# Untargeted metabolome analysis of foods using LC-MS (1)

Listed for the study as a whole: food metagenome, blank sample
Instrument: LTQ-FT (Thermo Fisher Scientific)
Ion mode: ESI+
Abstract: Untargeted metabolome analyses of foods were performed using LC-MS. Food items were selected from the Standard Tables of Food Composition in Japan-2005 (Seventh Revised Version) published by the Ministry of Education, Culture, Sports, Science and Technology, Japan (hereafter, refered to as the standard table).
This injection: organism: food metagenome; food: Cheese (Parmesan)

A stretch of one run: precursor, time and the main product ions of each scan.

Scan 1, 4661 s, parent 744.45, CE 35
  222.86 <6>
  294.44 <11>
  402.09 <8>
  489.12 <6>
  533.39 <11>
  603.68 <22>
  623.12 <9>
  668.79 <28>
  707.38 <15>
  727.05 <100>

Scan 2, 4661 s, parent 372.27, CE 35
  228.14 <2>
  261.26 <3>
  279.37 <7>
  297.07 <6>
  336.22 <17>
  354.35 <100>

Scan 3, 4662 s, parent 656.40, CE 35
  264.98 <4>
  309.20 <3>
  313.08 <5>
  315.28 <3>
  371.47 <3>
  401.02 <6>
  595.42 <5>
  612.44 <3>
  620.94 <2>
  639.20 <100>

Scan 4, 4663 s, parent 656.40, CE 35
  265.45 <2>
  269.03 <7>
  312.85 <2>
  429.39 <4>
  489.39 <2>
  550.98 <3>
  564.38 <4>
  639.36 <100>

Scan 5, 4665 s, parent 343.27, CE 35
  297.21 <20>
  307.29 <3>
  325.24 <100>

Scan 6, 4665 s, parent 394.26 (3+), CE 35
  279.41 <3>
  314.06 <3>
  319.25 <100>
  320.02 <6>
  322.58 <4>
  337.30 <76>
  348.48 <6>
  376.16 <10>
  377.21 <6>
  501.04 <2>

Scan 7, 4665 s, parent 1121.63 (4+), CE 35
  1841.76 <49>
  1893.35 <44>
  1905.28 <23>
  1928.03 <61>
  1977.07 <26>
  1979.87 <24>
  1989.85 <35>
  1992.12 <34>
  1995.11 <21>
  1995.90 <100>

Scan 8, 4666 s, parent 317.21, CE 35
  299.26 <100>

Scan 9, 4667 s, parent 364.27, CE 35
  108.94 <8>
  114.81 <8>
  229.31 <14>
  265.00 <8>
  305.22 <8>
  321.36 <14>
  322.32 <10>
  328.73 <30>
  346.43 <100>
  347.35 <16>

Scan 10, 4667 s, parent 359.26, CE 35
  181.16 <4>
  216.26 <4>
  233.35 <3>
  251.52 <13>
  265.32 <10>
  267.37 <4>
  277.56 <3>
  323.29 <11>
  341.27 <100>
  341.98 <4>

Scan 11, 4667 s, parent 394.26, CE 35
  279.37 <3>
  313.40 <5>
  319.25 <99>
  320.30 <9>
  324.08 <4>
  337.35 <100>
  348.26 <9>
  353.05 <7>
  376.57 <11>
  377.42 <8>

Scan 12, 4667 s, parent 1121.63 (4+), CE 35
  1248.03 <30>
  1915.02 <31>
  1951.03 <29>
  1959.86 <36>
  1966.65 <100>
  1968.60 <26>
  1976.44 <60>
  1978.22 <35>
  1985.22 <55>
  1997.84 <48>

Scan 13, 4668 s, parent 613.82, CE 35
  194.09 <78>
  228.00 <14>
  270.20 <19>
  299.51 <27>
  351.20 <57>
  466.98 <16>
  482.12 <38>
  508.73 <100>
  583.72 <60>
  596.53 <66>

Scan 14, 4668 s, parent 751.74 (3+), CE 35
  991.01 <71>
  1860.70 <9>
  1901.33 <64>
  1932.58 <24>
  1939.55 <11>
  1957.32 <10>
  1975.38 <11>
  1984.25 <15>
  1988.89 <100>
  1996.55 <13>

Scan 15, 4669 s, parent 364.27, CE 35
  211.38 <32>
  271.98 <16>
  273.17 <26>
  279.67 <26>
  290.42 <16>
  318.41 <16>
  322.58 <30>
  346.35 <100>
  355.31 <25>
  356.03 <16>

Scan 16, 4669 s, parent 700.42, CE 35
  385.58 <7>
  455.31 <7>
  577.24 <6>
  588.78 <9>
  596.42 <7>
  641.61 <6>
  642.58 <11>
  651.41 <8>
  682.48 <37>
  683.37 <100>

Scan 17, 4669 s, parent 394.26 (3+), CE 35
  258.39 <2>
  281.25 <3>
  319.30 <100>
  337.41 <45>
  341.39 <8>
  350.56 <3>
  359.45 <8>
  377.14 <8>
  427.44 <3>
  468.92 <3>

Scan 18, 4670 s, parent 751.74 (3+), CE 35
  991.06 <87>
  1916.10 <59>
  1932.33 <100>
  1943.76 <37>
  1960.20 <34>
  1972.34 <63>
  1973.54 <43>
  1974.24 <63>
  1981.01 <64>
  1997.68 <47>

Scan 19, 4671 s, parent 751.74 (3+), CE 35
  991.21 <52>
  992.01 <18>
  1905.08 <74>
  1927.33 <21>
  1963.33 <23>
  1977.67 <23>
  1981.75 <100>
  1987.53 <27>
  1989.70 <74>
  1993.23 <32>

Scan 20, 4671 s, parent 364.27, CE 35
  109.09 <25>
  141.41 <18>
  189.17 <14>
  247.00 <27>
  301.21 <27>
  307.08 <16>
  319.10 <9>
  346.28 <100>
  347.17 <22>
  354.88 <44>

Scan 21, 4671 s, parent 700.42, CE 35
  242.89 <8>
  268.89 <10>
  299.13 <13>
  343.13 <17>
  489.44 <8>
  516.30 <12>
  589.53 <10>
  662.28 <9>
  670.66 <10>
  683.36 <100>

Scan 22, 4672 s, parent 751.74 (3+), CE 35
  991.02 <29>
  1910.18 <32>
  1930.51 <32>
  1950.29 <21>
  1951.51 <28>
  1956.86 <17>
  1961.57 <22>
  1972.52 <100>
  1979.13 <53>
  1999.41 <29>

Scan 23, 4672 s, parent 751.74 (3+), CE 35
  923.69 <13>
  991.30 <100>
  992.12 <13>
  1059.42 <8>
  1959.28 <8>
  1975.76 <10>
  1979.84 <15>
  1983.14 <8>
  1989.72 <94>
  1998.93 <64>

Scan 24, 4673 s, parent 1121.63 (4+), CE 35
  1955.06 <100>
  1964.92 <40>
  1971.90 <18>
  1976.86 <27>
  1978.39 <39>
  1980.77 <66>
  1986.00 <18>
  1992.48 <46>
  1993.18 <34>
  1999.89 <39>

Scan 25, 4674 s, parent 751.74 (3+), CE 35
  990.94 <62>
  991.62 <93>
  1937.07 <43>
  1953.83 <76>
  1969.26 <91>
  1971.36 <70>
  1978.08 <79>
  1983.01 <46>
  1983.84 <45>
  1994.20 <100>

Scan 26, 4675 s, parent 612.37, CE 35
  279.17 <3>
  352.32 <3>
  403.11 <3>
  483.37 <3>
  491.13 <5>
  507.26 <7>
  541.22 <3>
  593.65 <3>
  595.16 <100>
  595.79 <4>

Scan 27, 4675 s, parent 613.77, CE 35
  238.83 <4>
  283.22 <4>
  309.31 <4>
  371.38 <5>
  463.37 <4>
  490.33 <4>
  541.89 <3>
  577.26 <5>
  595.39 <9>
  596.37 <100>

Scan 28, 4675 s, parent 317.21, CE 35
  299.23 <100>

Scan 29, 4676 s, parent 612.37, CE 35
  313.06 <6>
  489.06 <3>
  491.20 <6>
  491.81 <2>
  507.43 <2>
  542.28 <2>
  551.34 <4>
  593.32 <4>
  595.24 <100>

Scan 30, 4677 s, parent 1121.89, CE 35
  878.29 <59>
  890.39 <56>
  937.58 <35>
  990.19 <92>
  1008.16 <34>
  1073.80 <50>
  1092.32 <100>
  1094.49 <36>
  1102.21 <39>
  1121.90 <38>
